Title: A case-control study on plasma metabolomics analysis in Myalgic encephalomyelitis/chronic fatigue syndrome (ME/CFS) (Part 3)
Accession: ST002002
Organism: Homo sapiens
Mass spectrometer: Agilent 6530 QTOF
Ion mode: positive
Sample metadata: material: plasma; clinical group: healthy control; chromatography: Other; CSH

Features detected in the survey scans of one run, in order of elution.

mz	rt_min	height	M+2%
178.121	7.56	3.4e3	-
454.232	7.56	3.2e3	-
971.545	7.56	3.2e3	-
870.426	7.57	3.4e3	-
663.454	7.58	5.1e3	-
792.615	7.58	4.5e3	-
640.587	7.58	4.1e3	-
957.533	7.58	3.6e3	-
230.139	7.58	3.1e3	-
551.928	7.59	3.1e3	-
793.605	7.59	3.1e3	-
228.104	7.60	4.0e3	-
765.578	7.60	5.3e3	-
724.683	7.60	3.3e3	-
258.097	7.60	2.8e3	-
807.622	7.60	2.4e3	-
793.618	7.62	3.9e3	-
413.268	7.62	3.6e3	-
283.261	7.62	3.5e3	-
214.089	7.62	2.8e3	-
136.070	7.62	2.7e3	-
255.235	7.63	7.1e3	-
692.661	7.63	4.4e3	-
242.121	7.63	4.0e3	-
275.274	7.64	3.5e3	-
649.632	7.65	1.1e4	-
829.714	7.65	7.3e3	19
533.907	7.65	3.0e3	-
254.243	7.65	2.7e3	-
735.731	7.65	4.9e3	-
450.357	7.65	2.5e3	-
752.564	7.66	2.8e3	-
630.616	7.67	6.5e3	-
749.746	7.67	3.4e3	-
806.619	7.67	3.2e3	-
650.633	7.67	3.2e3	-
631.617	7.67	3.1e3	-
814.702	7.67	2.7e3	-
709.717	7.68	5.4e3	27
250.987	7.68	3.6e3	-
